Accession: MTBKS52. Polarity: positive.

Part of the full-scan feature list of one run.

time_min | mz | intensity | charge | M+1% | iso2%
8.15 | 169.985 | 1.9e1 | - | - | -
8.15 | 433.225 | 5.1e0 | - | - | -
8.16 | 124.956 | 5.1e0 | - | - | -
8.17 | 130.968 | 7.9e1 | - | - | -
8.18 | 100.512 | 2.0e1 | - | - | -
8.18 | 145.940 | 2.0e1 | - | - | -
8.18 | 153.976 | 1.1e1 | - | - | -
8.18 | 112.516 | 1.1e1 | - | - | -
8.18 | 142.958 | 7.1e0 | - | - | -
8.19 | 153.993 | 1.1e1 | - | - | -
8.19 | 241.885 | 2.1e1 | - | - | -
8.21 | 111.983 | 3.4e1 | - | - | -
8.21 | 139.030 | 7.1e0 | - | - | -
8.23 | 143.964 | 2.6e1 | - | - | -
8.24 | 102.030 | 5.1e0 | - | - | -
8.27 | 127.976 | 4.8e0 | - | - | -
8.29 | 100.507 | 2.5e1 | - | - | -
8.30 | 114.019 | 4.1e0 | - | - | -
8.30 | 156.972 | 1.9e1 | - | - | -
8.31 | 182.985 | 2.8e1 | - | - | -
8.31 | 138.992 | 7.1e0 | - | - | -
8.32 | 139.993 | 3.9e1 | - | - | -
8.33 | 187.986 | 5.1e0 | - | - | -
8.33 | 287.899 | 5.1e0 | - | - | -
8.34 | 115.967 | 3.2e1 | - | - | -
8.35 | 117.959 | 1.3e1 | - | - | -
8.35 | 149.947 | 1.0e1 | - | - | -
8.36 | 110.020 | 3.4e1 | - | - | -
8.36 | 112.963 | 1.5e1 | - | - | -
8.37 | 154.992 | 2.8e1 | - | - | -
8.37 | 145.946 | 1.9e1 | - | - | -
8.38 | 156.961 | 9.7e0 | - | - | -
8.39 | 111.978 | 2.6e1 | - | - | -
8.39 | 171.992 | 1.8e1 | - | - | -
8.40 | 112.957 | 1.7e1 | - | - | -
8.40 | 112.526 | 1.4e1 | - | - | -
8.40 | 174.965 | 4.1e0 | - | - | -
8.41 | 141.966 | 9.2e1 | - | - | -
8.41 | 100.510 | 2.7e1 | - | - | -
8.41 | 366.186 | 9.1e0 | - | - | -
8.44 | 117.948 | 1.7e1 | - | - | -
8.45 | 176.975 | 9.2e0 | - | - | -
8.46 | 169.983 | 2.4e1 | - | - | -
8.46 | 111.984 | 2.3e1 | - | - | -
8.46 | 117.940 | 6.8e0 | - | - | -
8.46 | 447.261 | 6.1e0 | - | - | -
8.46 | 140.994 | 1.1e1 | - | - | -
8.47 | 130.969 | 7.8e1 | - | - | -
8.47 | 159.973 | 1.7e1 | - | - | -
8.48 | 186.960 | 6.3e1 | - | - | -
8.48 | 110.018 | 3.5e1 | - | - | -
8.49 | 110.021 | 3.5e1 | - | - | -
8.49 | 391.278 | 6.1e0 | - | - | -
8.51 | 111.517 | 1.5e1 | - | - | -
8.51 | 1463.913 | 5.1e0 | - | - | -
8.52 | 159.968 | 2.8e1 | - | - | -
8.54 | 128.955 | 9.3e1 | - | - | -
8.57 | 112.960 | 2.3e1 | - | - | -
8.57 | 102.033 | 7.1e0 | - | - | -
8.57 | 100.016 | 5.3e0 | - | - | -
8.57 | 101.076 | 3.9e0 | - | - | -
8.58 | 100.509 | 3.2e1 | - | - | -
8.58 | 241.884 | 2.6e1 | - | - | -
8.58 | 117.953 | 1.6e1 | - | - | -
8.59 | 101.506 | 4.1e0 | - | - | -
8.60 | 201.002 | 8.1e0 | - | - | -
8.61 | 154.992 | 2.7e1 | - | - | -
8.61 | 114.078 | 1.1e1 | - | - | -
8.61 | 165.986 | 8.1e0 | - | - | -
8.63 | 102.025 | 4.1e0 | - | - | -
8.64 | 139.989 | 3.8e1 | - | - | -
8.64 | 153.980 | 9.1e0 | - | - | -
8.65 | 113.025 | 8.7e0 | - | - | -
8.65 | 131.966 | 8.1e0 | - | - | -
8.66 | 265.112 | 4.7e1 | - | - | -
8.66 | 313.893 | 3.0e0 | - | - | -
8.67 | 101.068 | 7.1e0 | - | - | -
8.68 | 140.966 | 9.0e0 | - | - | -
8.68 | 130.969 | 7.6e1 | - | - | -
8.69 | 100.014 | 8.8e0 | - | - | -
8.70 | 138.983 | 7.1e0 | - | - | -
8.71 | 139.993 | 3.3e1 | - | - | -
8.71 | 143.962 | 2.1e1 | - | - | -
8.72 | 145.959 | 8.1e0 | - | - | -
8.73 | 113.967 | 8.8e1 | - | - | -
8.74 | 163.989 | 9.1e0 | - | - | -
8.74 | 110.020 | 4.1e1 | - | - | -
8.74 | 419.250 | 4.1e0 | - | - | -
8.75 | 112.017 | 6.8e1 | - | - | -
8.75 | 313.279 | 2.3e1 | 1 | 26 | -
8.75 | 149.953 | 1.3e1 | - | - | -
8.76 | 304.899 | 4.7e0 | - | - | -
8.77 | 128.958 | 8.2e1 | - | - | -
8.77 | 213.901 | 8.1e0 | - | - | -
8.78 | 126.962 | 9.5e0 | - | - | -
8.79 | 171.995 | 2.5e1 | - | - | -
8.79 | 467.289 | 7.1e0 | - | - | -
8.79 | 102.083 | 5.4e0 | - | - | -
8.79 | 158.006 | 8.2e0 | - | - | -
8.79 | 110.517 | 8.1e0 | - | - | -
